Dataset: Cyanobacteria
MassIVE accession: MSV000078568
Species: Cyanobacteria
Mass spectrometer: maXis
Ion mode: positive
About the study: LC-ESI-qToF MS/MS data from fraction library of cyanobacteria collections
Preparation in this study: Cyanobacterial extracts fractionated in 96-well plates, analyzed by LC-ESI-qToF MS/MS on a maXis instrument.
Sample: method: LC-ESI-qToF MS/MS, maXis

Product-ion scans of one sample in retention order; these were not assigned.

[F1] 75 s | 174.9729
68.9590 <5>
97.9937 <56>
99.0572 <4>
101.0029 <5>
106.9993 <100>
107.9963 <7>
108.9907 <4>
111.8833 <4>
114.9845 <4>
116.0048 <97>
117.0022 <19>
119.0036 <5>
125.0087 <23>
126.9505 <5>
132.0044 <7>
133.0018 <5>
136.8766 <5>
137.0017 <32>
137.0770 <4>
137.1003 <4>
137.9964 <5>
138.9490 <7>
138.9960 <5>
146.0069 <73>
147.0026 <5>
147.9978 <5>
156.9612 <11>
158.0022 <7>
158.9615 <6>
165.0209 <4>
174.9725 <35>

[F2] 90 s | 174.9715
90.9800 <8>
97.0525 <8>
97.9940 <29>
98.9915 <7>
100.1015 <7>
101.0022 <7>
102.1389 <7>
106.9984 <100>
116.0050 <85>
116.9784 <10>
117.0040 <22>
121.9593 <11>
125.0103 <38>
126.0081 <7>
129.9928 <10>
132.0029 <17>
137.0005 <50>
137.9966 <7>
138.9516 <16>
140.9612 <14>
140.9890 <7>
141.0575 <8>
146.0063 <88>
146.9832 <11>
147.0073 <10>
148.0952 <7>
154.0246 <8>
154.9527 <7>
156.9621 <23>
157.9627 <12>
158.0063 <10>
158.1161 <13>
158.9630 <9>
166.0682 <10>
173.0757 <8>
174.9736 <33>

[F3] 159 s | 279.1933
94.0661 <7>
132.9100 <8>
148.1244 <9>
162.9641 <7>
163.1521 <7>
180.9455 <7>
187.1557 <7>
188.0007 <8>
195.0852 <7>
198.9580 <5>
209.1230 <9>
210.1575 <6>
216.9663 <6>
223.9105 <8>
227.8800 <8>
234.0108 <7>
234.9068 <6>
235.2120 <8>
237.1052 <7>
239.8962 <8>
240.9022 <7>
270.9235 <10>
277.1393 <10>
277.1804 <7>
279.1938 <100>

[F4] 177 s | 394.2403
97.0122 <12>
136.9767 <9>
139.0578 <9>
149.1094 <8>
166.0679 <10>
173.0577 <14>
173.0970 <10>
181.0820 <9>
197.0163 <9>
198.1102 <9>
223.0238 <11>
230.9911 <9>
237.9342 <11>
238.9630 <10>
239.0737 <9>
265.1008 <9>
300.2742 <9>
312.0622 <9>
315.0862 <11>
315.1109 <9>
319.9199 <10>
333.9434 <9>
343.1865 <9>
344.2123 <11>
344.9106 <10>
352.9970 <11>
358.2177 <43>
359.2191 <9>
360.9918 <11>
374.2064 <10>
376.2329 <100>
377.2373 <27>
378.2348 <11>
388.9128 <9>
392.2230 <9>
394.2416 <46>

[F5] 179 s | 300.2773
140.1421 <6>
141.1475 <5>
162.9718 <5>
191.0999 <2>
200.0592 <3>
209.1461 <3>
211.2034 <2>
220.9350 <3>
223.0358 <2>
229.0745 <2>
235.0564 <2>
235.1266 <2>
239.0455 <2>
239.0862 <2>
240.9902 <3>
241.9599 <2>
245.1468 <2>
252.2054 <2>
252.2275 <2>
256.1974 <2>
256.9338 <2>
257.9781 <2>
261.0818 <2>
263.7335 <6>
264.2315 <2>
265.1140 <2>
275.1959 <2>
285.1263 <2>
287.0148 <2>
287.0721 <2>
298.3109 <2>
300.2782 <100>

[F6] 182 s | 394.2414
344.2110 <4>
358.2181 <23>
359.2219 <7>
376.2304 <100>
377.2344 <28>
378.2326 <5>
394.2401 <78>

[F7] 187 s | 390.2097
91.0560 <56>
97.0132 <66>
103.0562 <52>
105.0702 <53>
136.9720 <66>
139.0483 <51>
140.0499 <53>
145.0686 <70>
151.0330 <69>
153.0602 <69>
154.0739 <64>
157.0952 <49>
166.0604 <56>
183.1231 <64>
192.0776 <53>
205.1241 <51>
207.0985 <55>
210.9544 <56>
211.0932 <51>
214.9129 <49>
234.1080 <58>
243.9419 <52>
245.0810 <51>
279.1470 <59>
279.1718 <66>
287.0346 <55>
288.1653 <55>
298.8788 <55>
315.1009 <75>
315.3686 <58>
359.0731 <49>
360.1941 <78>
374.2125 <97>
375.2075 <62>
376.2288 <100>
387.2266 <58>

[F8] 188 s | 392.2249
97.0121 <1>
105.0682 <1>
109.0322 <2>
109.0592 <1>
114.0340 <2>
143.1025 <3>
145.1027 <3>
149.0207 <1>
154.0641 <1>
157.0845 <2>
159.0772 <2>
161.1044 <2>
177.0790 <2>
182.0770 <2>
189.0938 <2>
229.1345 <1>
279.1299 <1>
282.2063 <2>
312.9100 <2>
318.0110 <1>
328.0627 <2>
332.0002 <1>
332.9039 <2>
340.1440 <2>
342.1839 <2>
358.2222 <7>
359.2203 <3>
360.0734 <2>
363.8220 <2>
369.1754 <1>
374.2152 <6>
375.2080 <2>
375.2481 <2>
376.2282 <16>
377.2300 <5>
392.2257 <100>

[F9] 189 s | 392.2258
99.0093 <3>
105.0712 <3>
117.0666 <3>
129.0718 <3>
139.1071 <3>
145.1033 <5>
175.0560 <3>
180.9884 <3>
185.0974 <3>
186.9025 <4>
192.0833 <3>
193.1081 <3>
224.1197 <3>
226.1288 <4>
226.1527 <3>
237.1206 <3>
241.1803 <3>
242.9267 <3>
249.9692 <3>
264.1425 <3>
269.1378 <3>
301.3720 <3>
315.1036 <3>
315.7154 <4>
331.9352 <3>
358.2164 <4>
359.2177 <4>
374.1292 <3>
374.2157 <8>
375.2277 <6>
376.2296 <26>
377.2330 <5>
377.2694 <3>
390.2126 <11>
390.2572 <3>
392.2260 <100>

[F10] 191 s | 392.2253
96.9897 <4>
117.0876 <5>
136.1162 <4>
137.0676 <5>
149.0146 <4>
155.1034 <5>
164.0532 <4>
166.0941 <4>
177.0206 <4>
177.0471 <4>
177.1304 <5>
180.0790 <4>
188.9296 <4>
193.0775 <4>
210.0968 <4>
211.0986 <4>
215.0939 <5>
224.1069 <6>
232.1147 <4>
236.1132 <4>
251.1095 <5>
259.1651 <9>
261.1137 <5>
263.1212 <4>
315.1120 <4>
340.8381 <4>
351.0625 <4>
355.1278 <5>
371.8764 <5>
372.9557 <5>
374.2145 <22>
376.2244 <8>
389.2268 <4>
390.2071 <7>
390.2545 <8>
392.2259 <100>

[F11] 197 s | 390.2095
111.0448 <10>
159.0847 <12>
161.1042 <8>
170.1246 <7>
171.0214 <7>
176.1082 <8>
183.0828 <9>
216.8958 <8>
220.0849 <7>
226.1346 <10>
227.1023 <10>
239.0921 <7>
255.1436 <8>
258.1632 <8>
271.9168 <10>
288.1384 <7>
290.1523 <7>
293.7672 <7>
297.9712 <10>
305.1289 <7>
314.9941 <7>
319.8699 <8>
325.1497 <8>
329.1559 <8>
329.1920 <7>
330.9059 <7>
340.1741 <10>
341.1688 <8>
356.1938 <7>
358.1872 <8>
362.8546 <8>
372.1983 <26>
373.2047 <25>
374.2137 <11>
387.0857 <7>
390.2091 <100>

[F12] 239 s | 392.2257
97.0128 <3>
99.0256 <4>
126.0348 <3>
129.0671 <3>
131.0805 <5>
135.0801 <3>
137.0407 <9>
140.0531 <4>
143.0887 <3>
145.0614 <5>
147.0802 <4>
159.0820 <7>
161.0943 <9>
165.0897 <5>
166.0698 <4>
175.0584 <3>
178.0680 <3>
194.1042 <5>
205.0784 <3>
211.1041 <3>
224.1097 <4>
227.1397 <4>
275.1401 <3>
295.2139 <3>
318.9129 <3>
342.1882 <14>
347.1804 <6>
349.1186 <3>
360.1957 <5>
361.1956 <3>
374.2116 <18>
375.2182 <10>
376.2067 <3>
389.1856 <3>
390.2571 <4>
392.2248 <100>

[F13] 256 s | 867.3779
169.0203 <6>
240.8214 <6>
382.8793 <7>
437.1954 <6>
443.3029 <7>
453.1665 <100>
453.2520 <7>
454.1669 <45>
455.1656 <19>
456.1782 <7>
457.1724 <5>
563.1569 <7>
700.7023 <6>
727.7112 <7>
761.2154 <6>
763.3145 <6>
781.3682 <5>
790.2057 <6>
800.8773 <7>
819.9429 <5>

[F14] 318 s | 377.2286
128.9541 <8>
162.9892 <6>
163.0731 <6>
167.0930 <5>
174.0292 <7>
194.1076 <7>
194.1325 <8>
223.1305 <5>
235.1299 <6>
241.1892 <6>
243.9418 <6>
244.1502 <5>
263.3051 <5>
264.2522 <5>
264.9256 <5>
267.1851 <6>
274.1266 <5>
274.1991 <7>
275.0204 <7>
278.0720 <6>
290.1892 <5>
309.1154 <6>
312.9379 <7>
314.9162 <7>
315.1671 <7>
319.1819 <7>
321.9484 <7>
325.1454 <6>
325.8132 <6>
331.1878 <10>
347.1946 <6>
355.8781 <6>
359.1785 <6>
360.2143 <7>
375.2154 <32>
377.2290 <100>

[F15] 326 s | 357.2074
85.0081 <44>
99.0328 <52>
105.0659 <44>
117.0701 <41>
126.0368 <56>
131.0849 <100>
134.0985 <51>
139.0597 <47>
148.1118 <53>
166.0663 <77>
178.0757 <72>
187.1333 <41>
205.1037 <55>
223.1837 <53>
263.1173 <44>
277.9355 <40>
284.1381 <43>
288.9364 <45>
291.2068 <41>
302.1836 <60>
312.8564 <44>
328.2073 <47>
331.1984 <49>
355.2839 <40>

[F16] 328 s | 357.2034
91.0520 <47>
116.0495 <42>
123.0230 <45>
125.0423 <55>
126.0347 <66>
129.0715 <42>
139.0434 <47>
140.0473 <58>
145.1020 <66>
146.1203 <45>
152.0498 <38>
165.0665 <41>
166.0627 <47>
180.0840 <100>
181.1043 <44>
212.1468 <52>
220.9357 <41>
243.1278 <47>
260.1749 <56>
288.9238 <49>
289.8499 <55>
289.9448 <59>
290.1821 <44>
313.7197 <56>
326.0931 <47>
328.2076 <29>
355.3013 <47>
357.2030 <71>

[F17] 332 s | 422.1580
53.9667 <11>
103.0498 <9>
134.1030 <13>
137.0414 <10>
142.9853 <10>
143.0781 <9>
149.9485 <9>
152.9489 <8>
154.9393 <11>
165.0688 <10>
171.0182 <8>
174.9921 <8>
175.0158 <10>
182.0712 <8>
187.0175 <9>
197.0379 <9>
200.9827 <12>
209.0329 <9>
213.0460 <9>
222.0876 <10>
224.0763 <9>
229.0650 <9>
241.0619 <13>
243.0707 <10>
245.0834 <9>
265.0825 <10>
273.0795 <9>
276.0868 <10>
295.1163 <11>
307.1109 <10>
309.0825 <9>
318.9156 <9>
341.1004 <24>
342.0957 <12>
344.0928 <16>
422.1565 <100>

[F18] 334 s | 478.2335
147.8504 <2>
152.9516 <1>
196.9852 <1>
258.2171 <2>
260.1974 <1>
275.1521 <1>
276.1005 <2>
276.9312 <2>
330.1237 <2>
354.8759 <1>
360.8760 <2>
363.1687 <2>
364.9041 <2>
366.2398 <2>
366.8266 <2>
370.7980 <2>
375.2147 <1>
388.1509 <1>
392.8351 <2>
393.2218 <1>
415.8695 <1>
422.1541 <1>
423.1803 <2>
424.0595 <2>
430.9731 <2>
434.8409 <1>
471.1973 <2>
472.0055 <2>
475.3322 <1>
476.3023 <1>
476.3829 <2>
478.2330 <100>

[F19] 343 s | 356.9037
100.0318 <69>
105.0723 <60>
109.1070 <80>
131.0829 <60>
133.1004 <50>
145.1046 <63>
151.0771 <54>
152.0538 <100>
166.0657 <60>
172.1268 <54>
193.1052 <54>
207.1072 <61>
220.9301 <54>
222.9107 <59>
232.1146 <54>
235.9052 <56>
275.1662 <61>
278.9192 <67>
279.1851 <60>
288.9221 <77>
289.9284 <64>
291.1803 <56>
327.4069 <53>
328.2321 <74>
328.2718 <51>
331.3006 <56>
334.0887 <76>
341.3232 <70>
354.3098 <51>
355.1803 <63>
355.2815 <51>

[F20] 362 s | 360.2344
119.0837 <7>
134.0936 <5>
139.0528 <6>
152.8360 <9>
166.0726 <7>
172.1266 <7>
180.0867 <8>
190.9812 <7>
192.1069 <7>
201.0763 <6>
228.1741 <6>
232.0961 <7>
236.1323 <4>
248.1312 <6>
264.1194 <6>
274.1528 <7>
275.1291 <6>
293.9271 <6>
297.1761 <7>
298.9611 <7>
302.1729 <7>
313.9186 <8>
328.2055 <9>
358.1530 <7>
358.2065 <6>
358.2547 <7>
360.2347 <100>

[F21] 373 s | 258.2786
97.0993 <6>
102.0884 <7>
103.9570 <5>
110.9754 <7>
120.8603 <9>
123.0804 <9>
133.1001 <8>
134.1078 <9>
135.0521 <5>
137.1022 <7>
165.1560 <7>
184.8885 <7>
188.9871 <5>
189.1642 <16>
207.1767 <11>
209.0072 <5>
211.1477 <7>
214.1145 <9>
214.9242 <7>
217.0184 <6>
218.9314 <7>
226.0443 <6>
238.1938 <6>
256.1774 <8>
256.2979 <22>
258.2793 <100>

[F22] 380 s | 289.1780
113.0578 <8>
119.0812 <6>
123.1177 <7>
139.1158 <8>
149.0237 <5>
161.0952 <5>
162.1284 <6>
163.0776 <7>
169.0975 <6>
193.1210 <6>
214.0231 <7>
220.9352 <15>
222.9336 <6>
230.9266 <5>
231.9076 <5>
233.8879 <7>
233.9306 <7>
240.9227 <8>
247.1310 <6>
249.8862 <5>
251.1924 <7>
255.0886 <6>
257.1271 <6>
258.1078 <5>
267.1646 <5>
285.1920 <5>
286.3098 <28>
287.1280 <6>
287.3139 <7>
289.1765 <100>

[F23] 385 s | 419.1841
150.0268 <7>
152.0546 <7>
164.0734 <6>
179.0665 <8>
189.0606 <7>
205.0611 <8>
212.0831 <7>
220.9298 <9>
221.1103 <7>
247.1314 <7>
251.1249 <6>
260.1140 <9>
288.9224 <18>
290.1585 <7>
307.1853 <7>
309.1117 <7>
319.1437 <6>
331.1510 <8>
339.0944 <8>
341.2124 <9>
345.1754 <7>
350.8918 <10>
356.9036 <8>
358.2170 <6>
359.2160 <6>
363.0664 <8>
370.8760 <6>
371.1853 <8>
375.2418 <6>
390.8456 <8>
401.2148 <7>
402.1802 <8>
402.9069 <8>
404.2544 <7>
417.2874 <7>
419.1829 <100>

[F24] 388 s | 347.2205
157.0649 <5>
205.0609 <5>
211.0696 <8>
220.8320 <7>
277.1397 <5>
278.9119 <6>
306.2382 <5>
306.8690 <5>
316.0469 <6>
323.0666 <6>
323.9508 <6>
327.1901 <7>
330.1380 <5>
345.1489 <4>
345.2069 <9>
345.2384 <6>
347.2189 <100>

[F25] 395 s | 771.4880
143.0737 <5>
226.9496 <10>
243.9479 <6>
290.1755 <5>
301.1400 <4>
335.1203 <4>
348.2744 <5>
355.2361 <5>
363.1195 <5>
363.2371 <5>
407.8882 <4>
430.9155 <6>
439.2141 <6>
482.0559 <5>
498.8874 <7>
515.1160 <5>
575.4516 <7>
580.8162 <5>
597.7259 <4>
609.7070 <5>
648.7340 <5>
655.8301 <5>
676.6614 <5>
690.1841 <5>
693.5451 <4>
693.8544 <4>
698.2810 <4>
698.7492 <4>
708.3202 <5>
708.8129 <4>
709.7512 <5>
725.7689 <5>
730.9686 <4>
755.3401 <5>
768.5143 <5>
771.4864 <100>

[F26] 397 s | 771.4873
152.1159 <4>
226.9537 <4>
287.8779 <6>
349.1849 <4>
350.8979 <4>
375.2301 <5>
413.1627 <6>
425.7745 <4>
431.1715 <4>
438.8761 <4>
463.2343 <7>
486.8659 <4>
493.8293 <4>
498.8928 <4>
554.7715 <4>
566.8795 <4>
624.7136 <4>
634.8078 <4>
659.2698 <4>
664.2772 <4>
670.9420 <4>
677.1428 <5>
677.9665 <4>
686.3409 <4>
695.7691 <4>
698.2125 <6>
699.7858 <5>
700.1913 <6>
700.9183 <4>
702.2520 <4>
705.8431 <5>
714.7706 <4>
727.4319 <4>
758.8887 <4>
768.5251 <4>
771.4881 <100>

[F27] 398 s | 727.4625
150.9912 <3>
215.0876 <4>
216.9276 <4>
221.1338 <4>
263.9219 <3>
269.9702 <3>
293.2073 <3>
301.1690 <4>
322.7340 <4>
331.1913 <4>
337.1289 <4>
419.1879 <4>
436.7894 <5>
452.2310 <3>
504.7917 <4>
509.0219 <4>
543.9532 <3>
550.2239 <3>
585.3237 <4>
594.3726 <3>
601.2925 <4>
608.7043 <4>
623.0230 <4>
630.2972 <3>
640.2398 <3>
640.8191 <3>
643.8154 <3>
645.7105 <4>
645.7560 <3>
664.7693 <6>
664.9541 <4>
685.4387 <4>
692.9104 <4>
705.4620 <3>
723.5123 <5>
727.4595 <100>

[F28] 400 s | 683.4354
153.0525 <2>
158.1043 <2>
199.2065 <2>
255.0446 <2>
255.9577 <2>
287.1421 <2>
301.1451 <2>
331.1985 <2>
332.1736 <2>
343.3111 <2>
359.1554 <2>
359.2346 <2>
361.2483 <2>
373.2278 <2>
381.2413 <2>
400.2902 <2>
405.2096 <2>
422.8307 <2>
435.2227 <2>
473.9099 <2>
486.8612 <2>
496.3091 <2>
504.8097 <2>
555.2635 <2>
557.3103 <2>
566.8134 <2>
582.7985 <2>
623.2466 <2>
630.2474 <2>
634.8125 <2>
639.4042 <3>
648.5308 <2>
660.4301 <2>
666.6324 <2>
681.3804 <2>
683.4325 <100>

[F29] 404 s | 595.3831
140.0802 <2>
155.0634 <2>
171.0184 <2>
226.9444 <1>
232.0929 <2>
250.1479 <2>
257.1340 <1>
261.1067 <2>
275.1553 <1>
285.0817 <2>
301.1432 <1>
317.1768 <2>
321.1306 <2>
326.8986 <1>
331.1718 <1>
333.1465 <1>
352.9026 <2>
361.2367 <2>
444.8719 <1>
457.3116 <2>
480.9244 <1>
484.7875 <1>
491.3245 <2>
496.2824 <2>
496.8457 <2>
503.8084 <2>
509.2575 <2>
528.3445 <1>
528.8662 <1>
534.8793 <1>
546.8118 <2>
564.2717 <1>
571.0338 <2>
580.3842 <1>
593.4801 <1>
595.3821 <100>

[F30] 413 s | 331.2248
123.1288 <6>
146.0094 <7>
154.0808 <7>
157.0622 <7>
157.1046 <9>
178.0887 <9>
181.0813 <7>
186.9208 <6>
193.0824 <6>
221.1513 <7>
231.1021 <8>
233.1186 <7>
257.9672 <7>
260.9326 <7>
264.1188 <8>
290.1985 <6>
292.3011 <8>
298.1729 <7>
302.0103 <6>
309.1460 <8>
315.9404 <7>
329.1676 <5>
331.2243 <100>

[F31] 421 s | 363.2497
94.0678 <8>
153.0920 <8>
158.9615 <21>
192.9417 <9>
196.1118 <10>
201.1213 <7>
226.9504 <12>
251.0964 <7>
299.2018 <7>
301.2261 <10>
301.8725 <7>
307.1237 <8>
317.2158 <8>
319.1187 <7>
321.9908 <7>
322.6948 <8>
336.1795 <9>
338.9220 <9>
356.9072 <9>
361.2292 <27>
361.2577 <15>
363.2484 <100>

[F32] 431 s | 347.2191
121.0267 <13>
122.9479 <12>
133.0597 <15>
137.0905 <10>
159.0771 <10>
188.1175 <11>
208.1047 <10>
220.1426 <61>
221.1146 <36>
232.1448 <11>
236.9758 <11>
237.1433 <13>
249.1448 <40>
252.1350 <14>
260.1715 <12>
261.1449 <99>
261.1806 <11>
262.1516 <30>
265.1390 <13>
270.3152 <31>
273.1761 <13>
274.1863 <14>
275.1601 <11>
288.9163 <21>
298.1664 <11>
300.1710 <12>
301.1758 <54>
302.1768 <12>
305.1943 <11>
307.0922 <11>
329.1696 <18>
329.2078 <29>
330.2202 <10>
345.1978 <22>
345.2373 <33>
347.2165 <100>

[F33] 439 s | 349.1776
122.0602 <4>
122.1042 <5>
133.0612 <5>
138.0712 <6>
149.0596 <5>
163.0679 <4>
175.1057 <4>
178.0948 <4>
181.0522 <4>
181.0897 <7>
215.1111 <5>
219.0936 <6>
220.9328 <4>
221.1136 <5>
233.1148 <4>
235.1286 <7>
249.1041 <4>
249.1530 <4>
260.1732 <7>
261.1430 <5>
261.2613 <4>
269.9214 <4>
270.3104 <5>
273.1432 <6>
284.3128 <5>
288.9190 <5>
301.1787 <10>
302.1735 <4>
302.9011 <6>
322.3804 <6>
333.2084 <5>
346.2460 <5>
347.1970 <7>
347.2219 <11>
347.2520 <7>
349.1769 <100>

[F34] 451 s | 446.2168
111.0804 <3>
177.0496 <4>
220.0730 <3>
237.0774 <3>
285.1225 <3>
330.6705 <5>
335.2282 <4>
336.2128 <3>
343.1530 <3>
345.2393 <5>
365.1442 <5>
365.8671 <3>
372.1871 <3>
373.1836 <3>
390.1302 <3>
416.7838 <5>
429.1815 <2>
443.3279 <5>
443.3829 <4>
444.1754 <4>
444.3170 <6>
444.4313 <4>
446.2155 <100>

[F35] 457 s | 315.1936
127.0779 <8>
148.1214 <8>
149.0506 <9>
155.1030 <6>
156.8878 <6>
158.9864 <6>
191.1790 <7>
202.1471 <13>
205.1093 <6>
209.9981 <6>
211.1447 <6>
215.1722 <7>
223.2014 <6>
227.0867 <6>
229.1773 <14>
233.1522 <7>
233.1948 <14>
251.2002 <9>
274.1854 <8>
279.2343 <6>
285.2025 <6>
292.8290 <8>
295.1837 <9>
304.1843 <7>
313.1267 <7>
313.2043 <8>
315.1928 <100>

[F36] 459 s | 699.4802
234.1579 <13>
235.1288 <6>
249.1466 <5>
275.1608 <35>
276.1625 <8>
315.1938 <11>
343.2239 <8>
361.2349 <100>
362.2396 <24>
697.4622 <4>

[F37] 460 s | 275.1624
107.0880 <8>
114.0918 <7>
117.0681 <11>
120.0893 <8>
123.0474 <8>
123.1159 <7>
131.0909 <7>
133.0986 <9>
135.0827 <7>
135.1157 <8>
137.0931 <6>
141.0975 <6>
145.1117 <6>
147.1172 <7>
151.1137 <6>
161.1387 <7>
162.9377 <6>
163.1060 <6>
165.1615 <6>
173.0968 <6>
175.1422 <6>
179.1586 <6>
189.1624 <14>
193.1908 <6>
207.1758 <7>
219.1733 <9>
234.9889 <6>
235.1799 <8>
240.0623 <6>
240.2042 <6>
257.1903 <16>
258.1950 <7>
269.7025 <6>
272.2937 <9>
273.0172 <6>
275.1613 <100>

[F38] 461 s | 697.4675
149.0534 <8>
213.1251 <7>
218.1266 <9>
226.9672 <9>
233.1557 <8>
234.1578 <19>
234.9248 <8>
235.1259 <19>
251.1593 <8>
259.1353 <10>
265.2593 <9>
273.1521 <13>
275.1626 <67>
276.1677 <11>
294.9450 <9>
303.2056 <9>
315.1906 <20>
335.2199 <8>
337.2350 <12>
338.2395 <11>
341.2130 <8>
343.2188 <29>
344.2213 <9>
345.2355 <8>
357.1483 <8>
357.2498 <13>
359.2166 <8>
360.2184 <11>
361.2354 <100>
362.2355 <32>
363.2330 <8>
367.2150 <13>
383.2096 <8>
384.2205 <8>
385.2342 <46>
424.8950 <9>

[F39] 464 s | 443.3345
156.1036 <6>
175.0345 <5>
177.0917 <7>
207.0294 <5>
223.1317 <4>
240.2347 <5>
240.9170 <6>
288.9241 <8>
307.9229 <7>
341.3005 <7>
343.2229 <7>
344.2175 <9>
361.2481 <5>
380.8411 <8>
404.3222 <5>
405.1911 <5>
427.1512 <6>
433.6918 <7>
441.1763 <6>
441.2558 <6>
441.3101 <5>
441.3561 <7>
441.5108 <5>
443.3330 <100>

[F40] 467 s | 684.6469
149.0409 <7>
158.9674 <9>
234.1776 <7>
264.2679 <7>
265.2569 <10>
277.9222 <8>
282.2824 <12>
289.1724 <7>
299.1603 <8>
300.2845 <7>
319.2216 <14>
325.2094 <9>
340.8666 <7>
343.2223 <100>
343.3736 <9>
344.2289 <30>
345.2346 <7>
346.1563 <7>
348.2826 <12>
350.2975 <7>
361.2381 <18>
361.3274 <8>
365.1320 <7>
385.2477 <10>
391.2033 <8>
460.7910 <7>
488.9228 <8>
505.3864 <10>
534.9573 <8>
606.2513 <8>
607.2662 <8>
624.3250 <8>
647.7298 <10>
666.6306 <7>
681.2657 <7>
684.6423 <15>
